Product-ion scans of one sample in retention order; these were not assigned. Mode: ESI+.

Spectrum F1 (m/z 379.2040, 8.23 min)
110.058,67
128.061,113
129.068,66
132.076,51
142.081,71
143.085,200
152.068,97
154.069,154
154.085,266
155.072,170
161.059,64
167.075,72
168.082,158
170.096,999
170.143,72
171.102,115
172.115,63
178.087,63
194.080,59
222.111,106
347.174,61
348.171,52

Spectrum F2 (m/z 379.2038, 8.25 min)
110.058,111
130.062,120
136.175,113
142.078,123
143.086,191
144.076,104
152.073,120
154.069,198
154.082,401
155.073,290
155.092,191
159.937,113
165.948,120
168.078,350
169.083,220
170.097,999
171.101,281
191.060,113
194.085,109
222.113,260
233.063,113
347.178,132

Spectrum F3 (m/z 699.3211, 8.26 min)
102.108,43
144.077,61
221.105,84
221.758,44
222.107,44
234.182,43
249.143,43
251.161,43
265.133,311
266.130,80
281.129,419
282.132,87
349.151,127
350.152,51
350.162,56
373.148,59
404.047,45
419.195,999
420.197,333
430.886,49
572.797,49
699.317,203

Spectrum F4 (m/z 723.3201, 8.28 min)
94.987,41
116.843,46
221.119,50
233.881,42
233.939,41
242.184,37
250.086,41
281.130,914
282.134,108
302.094,48
303.110,500
304.115,124
321.124,175
322.126,39
335.212,44
341.118,88
355.227,41
359.126,39
373.153,999
374.155,331
375.157,46
376.158,44

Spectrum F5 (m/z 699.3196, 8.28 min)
157.090,62
187.239,62
219.160,60
220.940,67
249.097,92
249.144,60
263.167,62
265.129,119
281.127,187
282.132,198
282.163,62
332.176,67
340.678,60
349.160,120
349.723,67
375.167,71
400.296,60
419.198,999
420.202,267
421.197,67
451.364,83
483.205,68

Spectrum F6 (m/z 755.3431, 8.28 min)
122.905,113
123.130,120
156.916,78
274.127,87
281.126,524
282.136,164
301.105,222
301.133,98
303.111,819
304.111,235
304.145,91
305.114,82
321.123,146
339.057,100
373.022,84
374.153,82
374.238,87
401.179,113
405.178,999
406.183,426
406.267,89
423.008,80

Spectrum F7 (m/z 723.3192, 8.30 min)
144.082,38
203.067,26
221.100,48
226.786,22
277.092,24
280.194,23
281.060,23
281.128,915
282.130,235
302.785,25
303.060,28
303.111,573
304.115,194
321.118,66
322.128,30
341.121,37
367.244,25
372.907,24
373.151,999
374.156,273
374.737,24
375.157,49

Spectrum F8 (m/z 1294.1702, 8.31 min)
129.988,66
189.057,84
241.030,66
249.105,99
281.125,280
303.049,68
303.109,122
321.114,68
347.668,66
373.150,999
374.157,298
375.160,97
476.865,66
538.271,101
623.680,70
663.723,72
705.022,68
877.082,65
929.020,77
941.095,70
995.395,68
1108.687,81

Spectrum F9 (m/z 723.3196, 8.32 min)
152.075,74
240.881,74
245.057,88
281.128,999
282.127,328
294.098,74
303.110,705
304.117,101
321.117,183
322.125,77
341.116,111
341.166,72
343.126,75
369.307,96
373.150,829
374.146,218
375.309,77
377.176,82
380.901,75
414.176,77
426.819,72
510.130,101

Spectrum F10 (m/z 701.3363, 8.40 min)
156.087,95
158.092,89
170.098,91
171.101,91
174.127,103
176.074,97
181.090,99
223.114,108
226.951,145
249.087,99
265.104,91
275.133,95
281.132,260
282.124,143
307.152,95
317.164,114
350.870,130
351.171,999
352.176,289
389.184,132
421.200,93
701.336,165

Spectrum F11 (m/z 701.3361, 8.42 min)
144.079,219
145.082,57
170.093,155
171.097,48
197.105,82
208.101,53
222.088,49
224.129,116
226.951,49
250.086,46
255.115,54
281.125,134
282.114,172
283.120,76
319.142,69
349.143,51
351.171,999
352.171,243
353.175,65
421.210,124
539.317,45
701.345,91

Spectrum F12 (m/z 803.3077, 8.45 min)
133.032,166
143.074,155
144.080,999
145.081,139
162.025,138
213.050,129
215.092,97
249.138,257
270.910,118
289.139,114
322.166,191
323.073,248
324.089,104
325.119,122
349.151,223
350.155,173
368.115,130
479.141,130
497.158,152
550.750,105
674.219,122
803.296,272

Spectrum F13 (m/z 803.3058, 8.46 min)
103.058,65
127.033,40
133.030,87
144.081,999
145.085,111
161.023,87
168.082,43
170.095,40
249.139,174
250.144,122
282.129,44
317.124,44
322.161,58
323.072,80
349.149,104
350.156,63
351.165,53
368.115,80
479.164,56
498.181,47
673.243,48
803.299,146

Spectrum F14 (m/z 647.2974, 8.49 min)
154.084,187
158.096,227
222.118,559
230.078,227
232.089,174
244.093,479
281.131,227
295.164,145
403.159,305
415.230,145
417.177,999
418.181,358
419.186,174
513.198,389
513.282,160
514.212,148
583.244,397
584.240,176
615.262,711
616.272,420
617.384,157
647.292,812

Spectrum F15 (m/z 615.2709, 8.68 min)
109.063,100
138.058,100
154.082,94
157.083,94
164.076,90
222.111,320
230.089,110
244.097,180
286.088,126
293.317,96
329.307,98
385.179,96
401.181,168
417.180,424
418.184,188
453.176,138
483.180,160
513.195,200
515.192,100
562.782,104
583.226,110
615.267,999

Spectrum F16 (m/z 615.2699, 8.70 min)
139.034,69
154.085,135
180.034,68
186.091,64
222.112,282
230.075,93
244.096,73
245.102,117
293.121,65
401.180,156
402.187,65
403.164,92
404.164,65
417.176,571
418.184,132
481.157,80
481.180,59
513.204,142
514.189,75
583.245,222
585.248,88
615.268,999

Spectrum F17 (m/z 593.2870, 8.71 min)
138.056,99
139.040,250
140.836,117
140.855,85
152.064,115
154.085,220
155.090,81
190.095,107
222.113,999
223.114,195
224.156,97
234.091,103
235.097,83
277.108,83
292.138,105
352.151,296
353.161,151
354.158,163
355.149,87
362.027,81
473.178,87
529.230,139

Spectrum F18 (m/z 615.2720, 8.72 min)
141.032,73
154.086,285
216.063,84
222.112,562
230.077,180
244.094,205
334.146,100
352.156,133
363.173,85
384.201,81
401.181,276
402.186,107
403.155,111
415.717,72
417.179,589
418.185,73
482.176,126
513.202,195
514.197,128
545.223,77
583.235,91
615.267,999

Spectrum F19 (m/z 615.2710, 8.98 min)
106.076,91
170.088,69
172.858,79
200.954,71
216.095,64
222.109,143
244.097,83
256.137,71
363.087,93
401.184,222
402.186,196
403.166,200
404.164,69
404.832,68
417.176,252
417.256,68
481.177,144
487.159,69
513.188,218
546.227,68
583.243,169
615.266,999

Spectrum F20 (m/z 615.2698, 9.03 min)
106.963,56
146.059,61
154.087,137
171.900,56
191.105,62
219.054,62
244.095,132
323.675,59
343.133,72
376.154,58
392.132,58
401.178,118
403.161,107
411.131,59
417.178,134
481.185,129
482.181,75
513.193,201
514.207,97
515.215,81
583.237,86
615.264,999

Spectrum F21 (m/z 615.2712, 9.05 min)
180.081,33
186.090,39
222.109,55
232.087,50
244.092,60
274.079,35
352.152,37
401.182,115
403.163,205
404.171,41
417.182,34
481.173,139
482.181,47
483.186,49
513.199,225
514.200,57
515.208,48
545.225,37
583.242,126
584.253,37
585.245,32
615.266,999

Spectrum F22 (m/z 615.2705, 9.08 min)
139.045,43
154.086,35
170.092,34
230.084,37
352.153,41
384.178,34
392.169,45
401.183,142
402.187,86
403.164,127
406.159,40
417.175,69
481.177,86
482.177,95
483.193,46
513.203,248
514.202,99
545.230,36
578.218,41
583.238,93
584.241,69
615.268,999

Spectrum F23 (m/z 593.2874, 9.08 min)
127.078,112
139.040,223
140.068,130
152.073,181
153.911,121
154.087,706
155.090,123
197.078,110
222.113,999
223.115,340
224.123,110
225.108,110
282.118,121
284.102,115
292.132,190
304.090,110
320.124,212
352.156,322
353.148,123
384.173,121
459.174,121
529.225,375

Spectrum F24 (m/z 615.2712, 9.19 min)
154.085,29
222.114,31
230.083,92
244.097,65
245.093,35
269.121,32
384.181,43
401.182,134
403.161,296
404.163,53
417.182,68
481.175,95
482.177,95
483.188,61
487.221,39
513.198,104
514.208,51
515.211,90
516.225,40
545.218,49
583.238,93
615.267,999

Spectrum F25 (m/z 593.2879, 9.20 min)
139.039,151
154.087,734
165.058,235
169.091,180
170.097,458
178.086,153
190.084,219
194.079,176
222.112,999
223.120,184
224.113,219
234.095,168
252.097,159
266.149,159
274.126,266
302.115,245
334.141,217
352.154,439
354.171,182
384.176,157
511.233,155
529.227,349

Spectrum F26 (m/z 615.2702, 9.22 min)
154.087,44
170.105,39
222.114,43
244.097,71
245.102,47
382.134,58
401.185,50
403.161,218
404.162,72
417.178,148
481.174,102
482.168,48
484.194,47
513.201,171
514.201,39
515.217,77
516.213,40
545.220,43
547.218,38
583.241,109
585.249,35
615.266,999

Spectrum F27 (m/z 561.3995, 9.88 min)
226.951,60
238.927,54
242.968,69
290.959,65
300.012,81
305.243,76
357.147,87
357.907,60
405.838,60
411.709,101
495.298,74
501.429,74
503.852,85
517.366,69
550.278,58
556.378,72
561.391,999

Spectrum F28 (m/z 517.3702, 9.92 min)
150.967,68
155.069,68
158.954,88
163.032,106
164.923,90
183.004,119
209.029,84
246.845,88
281.832,82
325.212,51
329.169,79
335.900,68
337.208,53
337.322,66
345.067,55
347.798,64
409.374,62
409.720,68
431.056,84
481.793,79
482.173,97
517.367,999

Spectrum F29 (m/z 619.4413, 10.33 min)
158.967,97
198.956,112
222.152,103
233.069,86
250.968,88
336.854,108
355.096,75
371.828,81
405.938,88
408.368,101
460.010,97
468.195,81
494.736,70
513.716,138
524.795,70
536.444,108
539.718,70
545.745,70
551.124,97
557.055,97
574.099,94
619.436,999

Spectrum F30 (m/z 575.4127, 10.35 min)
158.954,68
165.161,74
252.876,83
289.142,63
321.722,131
345.031,70
346.796,107
346.911,90
363.171,87
369.146,90
371.160,92
371.820,79
406.821,68
429.966,74
449.320,83
459.976,101
460.808,72
469.225,85
504.151,70
521.771,70
556.547,94
575.413,999

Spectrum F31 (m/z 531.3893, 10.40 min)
130.092,78
184.884,113
196.072,78
221.272,76
225.986,102
229.995,97
283.012,63
288.912,87
299.849,63
306.245,72
311.084,82
353.792,80
359.203,139
389.267,76
402.237,67
423.146,82
432.164,80
433.929,78
504.035,82
526.583,82
528.416,67
531.383,999

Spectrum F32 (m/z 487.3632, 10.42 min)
165.023,115
173.076,72
194.934,124
205.143,104
217.954,136
224.916,133
258.887,66
261.088,101
265.964,66
269.834,124
310.832,90
331.169,156
332.122,141
336.270,81
341.042,84
351.743,81
365.144,46
369.307,101
383.181,127
391.237,81
404.816,104
487.361,999

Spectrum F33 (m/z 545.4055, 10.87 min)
107.968,96
154.975,132
202.906,54
205.951,48
212.909,62
268.955,78
291.282,72
292.887,70
379.225,90
400.113,54
538.119,60
545.405,999

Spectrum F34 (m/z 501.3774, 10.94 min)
96.962,389
107.970,680
158.960,999
166.800,361
184.888,513
185.886,569
188.098,430
190.209,652
191.030,611
216.936,555
243.946,625
256.204,625
259.942,430
372.281,458
413.237,430
433.208,403
464.872,694
465.031,569
478.183,513
498.271,583

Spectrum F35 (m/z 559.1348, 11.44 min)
143.911,99
155.071,124
226.040,81
229.220,109
247.215,101
270.740,96
300.067,121
301.210,415
302.223,106
341.197,116
356.068,101
361.042,126
362.295,111
373.984,134
385.655,91
466.453,101
476.361,106
481.885,101
543.845,149
557.200,121
557.341,96
559.131,999

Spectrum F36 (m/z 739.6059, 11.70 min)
158.960,107
198.948,110
200.969,87
226.957,97
265.962,100
294.939,100
295.110,87
351.912,90
362.929,85
377.194,85
381.297,999
382.232,117
382.294,316
382.395,117
383.299,100
416.846,105
469.955,115
484.401,87
524.859,105
621.387,90
736.391,102
737.475,145

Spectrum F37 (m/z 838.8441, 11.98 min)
106.949,60
113.113,65
135.005,61
158.966,259
226.951,999
231.016,81
240.952,61
265.958,83
278.899,60
294.943,100
358.822,67
362.926,100
403.052,77
430.905,106
446.864,67
497.058,68
498.932,65
514.871,71
639.083,65
803.512,71
835.634,60
836.693,62

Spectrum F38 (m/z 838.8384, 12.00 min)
129.985,77
158.965,228
179.103,89
184.897,100
198.993,113
213.950,89
216.924,80
226.952,999
242.931,106
265.963,102
294.934,106
306.834,82
329.242,111
362.934,230
365.203,117
369.200,106
430.912,160
509.322,97
590.814,82
640.070,100
774.998,106
801.500,91

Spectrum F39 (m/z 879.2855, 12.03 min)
116.052,143
129.992,78
172.115,603
173.121,130
174.117,96
200.949,85
219.078,76
226.949,98
264.926,91
265.961,88
286.034,143
287.025,76
333.944,96
404.896,104
442.792,80
463.822,81
471.105,999
472.111,254
473.101,431
474.098,215
577.863,94
815.739,88

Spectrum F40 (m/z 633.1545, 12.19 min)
100.049,51
158.965,101
196.767,64
213.054,77
221.912,68
224.970,82
226.037,65
226.951,400
227.884,55
303.739,55
340.748,64
362.940,54
453.252,54
467.102,70
576.390,64
598.382,52
598.935,64
599.388,76
617.171,67
631.286,54
631.451,54
633.151,999

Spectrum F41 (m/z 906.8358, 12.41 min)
156.811,79
158.964,236
226.951,999
227.950,99
298.917,94
308.114,96
308.741,96
323.042,99
333.939,86
341.017,88
362.933,296
362.989,88
367.027,79
404.925,94
420.919,94
426.848,99
431.923,90
476.010,101
498.908,96
524.832,101
576.228,84
903.527,86

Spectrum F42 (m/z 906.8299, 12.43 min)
129.990,96
147.066,80
149.047,89
158.964,163
193.052,91
216.921,119
226.741,124
226.951,999
228.962,89
285.025,80
294.942,100
304.916,82
355.057,82
359.883,93
362.924,232
371.168,82
375.938,93
430.918,252
553.239,91
634.874,85
753.119,132
895.659,85

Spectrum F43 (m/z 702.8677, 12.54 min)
115.991,81
157.862,84
158.964,570
223.121,99
226.950,999
227.959,150
230.953,88
294.934,108
303.879,97
362.927,169
364.922,81
366.913,88
380.957,88
397.232,75
421.218,123
430.911,152
466.793,132
510.464,73
542.672,117
636.400,112
655.398,73
665.438,92

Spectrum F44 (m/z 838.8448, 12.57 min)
158.965,226
159.970,104
226.952,999
228.951,101
265.974,96
294.936,277
295.937,101
296.941,101
352.891,109
362.758,112
362.930,253
363.937,107
364.928,112
371.172,109
412.877,99
430.915,165
431.913,104
463.316,109
545.843,104
570.866,101
806.574,104
836.470,96

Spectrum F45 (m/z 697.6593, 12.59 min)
129.983,84
161.001,102
167.073,84
200.952,107
226.948,309
256.147,84
270.826,139
306.915,102
311.287,86
312.287,102
312.322,95
315.033,93
354.741,93
360.322,999
361.325,311
362.302,105
362.332,100
362.913,137
612.416,86
664.407,100
665.428,86
678.388,112

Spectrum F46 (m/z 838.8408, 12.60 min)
128.958,85
140.895,110
149.020,127
158.964,377
196.887,72
226.780,120
226.822,94
226.951,999
227.959,88
229.151,90
265.964,114
294.943,105
332.994,72
359.834,96
362.927,537
425.267,92
430.922,294
460.391,96
498.396,90
502.880,72
566.874,99
570.902,79

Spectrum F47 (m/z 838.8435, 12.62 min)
158.965,337
159.970,59
172.083,57
184.937,54
194.213,63
226.951,999
281.936,74
294.938,108
343.883,65
349.136,72
362.929,158
363.945,68
368.899,59
370.897,57
374.197,54
430.918,63
431.074,78
431.918,84
498.938,72
504.113,57
634.885,59
836.713,60

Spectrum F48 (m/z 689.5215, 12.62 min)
129.988,116
147.006,108
156.959,136
183.067,94
184.894,111
198.987,122
216.918,94
217.943,94
226.951,141
297.127,122
300.909,105
327.932,91
355.074,119
430.950,105
521.332,100
610.471,119
637.506,116
648.280,94
658.418,122
686.352,94
686.931,102
689.518,999

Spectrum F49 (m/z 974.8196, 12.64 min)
158.963,165
160.973,139
166.864,116
216.927,153
226.952,999
228.948,119
294.938,125
304.976,125
342.754,128
362.923,335
369.193,173
430.915,610
431.924,128
438.861,136
456.855,131
498.893,182
498.929,142
500.896,114
566.906,250
570.901,128
635.908,116
770.843,119

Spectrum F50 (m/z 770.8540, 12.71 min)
145.967,105
158.965,360
180.004,86
183.886,103
219.060,113
226.949,999
227.955,184
235.024,73
280.894,111
292.925,71
294.947,107
301.220,94
355.809,73
362.926,216
367.898,81
381.217,71
411.895,116
430.913,137
522.163,73
700.413,81
727.523,98
766.947,94

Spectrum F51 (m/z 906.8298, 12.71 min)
154.995,115
158.966,175
158.990,145
159.970,94
222.078,96
226.951,999
227.960,101
241.135,96
243.943,101
283.274,177
362.926,485
363.934,149
372.160,101
430.919,149
431.924,115
455.722,113
465.210,99
552.995,92
553.195,103
566.896,115
874.569,106
903.581,99

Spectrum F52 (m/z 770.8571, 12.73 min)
127.972,105
128.955,75
140.987,119
158.964,450
159.970,92
226.952,999
227.955,111
242.916,153
252.864,84
265.948,80
277.240,71
294.941,149
298.931,71
304.969,90
329.239,71
355.160,92
362.921,109
365.131,78
371.173,73
430.923,159
482.310,77
736.478,86

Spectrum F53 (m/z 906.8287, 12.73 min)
110.916,105
129.993,142
156.953,109
158.961,369
200.957,98
217.250,98
226.951,999
237.978,145
265.964,109
267.010,116
274.174,85
354.890,89
356.061,111
362.924,274
364.943,96
402.928,107
415.045,102
429.105,116
430.916,314
498.886,87
531.473,87
634.900,89

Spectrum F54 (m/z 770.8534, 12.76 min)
158.052,81
158.963,294
158.990,81
222.087,84
226.163,135
226.950,999
227.953,101
294.933,165
295.937,94
301.202,86
308.891,120
362.928,201
363.921,86
430.908,84
431.921,86
462.884,86
471.945,81
498.798,88
498.907,124
565.202,118
735.527,94
768.247,109

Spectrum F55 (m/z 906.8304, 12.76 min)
130.029,95
158.963,179
226.952,999
227.957,87
242.928,79
252.908,77
265.961,85
294.941,137
337.096,77
360.038,75
362.929,270
388.875,75
430.909,266
434.867,79
460.959,87
553.274,87
554.236,93
566.925,83
629.243,106
702.832,73
836.567,71
904.089,100

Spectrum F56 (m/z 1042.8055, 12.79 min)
129.988,97
158.963,400
169.920,102
191.193,105
193.199,148
226.954,999
270.979,117
294.929,235
329.173,112
362.926,489
363.930,117
367.016,110
420.882,112
430.915,413
463.856,112
498.895,199
540.888,138
544.444,105
566.899,97
593.385,102
634.909,135
773.818,140

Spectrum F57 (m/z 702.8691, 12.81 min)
138.093,60
158.964,500
184.891,64
213.115,76
226.950,999
227.011,64
227.959,63
228.961,102
265.974,69
271.914,60
276.737,74
294.935,71
362.923,151
362.974,61
429.257,71
430.912,60
432.972,61
434.896,127
489.363,68
586.468,61
608.800,69
699.480,106

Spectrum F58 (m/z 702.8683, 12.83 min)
99.088,87
152.193,102
158.965,775
162.858,104
162.979,90
193.099,70
210.968,68
217.074,64
226.952,999
227.961,68
228.948,64
242.912,83
279.179,92
298.915,117
362.922,177
397.212,90
431.913,68
434.909,151
499.351,72
569.283,74
619.062,115
700.950,107

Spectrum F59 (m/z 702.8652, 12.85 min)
115.888,72
129.985,57
158.917,60
158.965,627
162.046,62
170.982,60
216.929,77
226.952,999
227.964,175
228.961,60
265.954,60
268.936,57
291.867,60
294.950,87
322.902,75
361.168,90
362.929,236
363.926,90
430.218,63
549.336,72
565.140,69
670.716,60

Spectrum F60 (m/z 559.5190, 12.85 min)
132.991,136
158.962,95
160.969,86
161.112,109
225.906,86
226.951,141
270.917,76
288.892,127
298.923,86
357.162,97
359.724,127
377.205,113
381.298,113
389.861,67
404.036,83
405.241,113
431.193,97
488.184,95
510.293,65
513.359,86
557.431,134
559.517,999

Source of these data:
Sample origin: Psychotria acuminata
Mass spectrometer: impact
Preparation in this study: Plant extracts analysed at 10x, 20x or 100x dilution by LC-MS/MS on a Bruker impact QTOF.
Dose: 100x dilution
Material: plant extract
Project: Psychotria Plant Extracts
Repository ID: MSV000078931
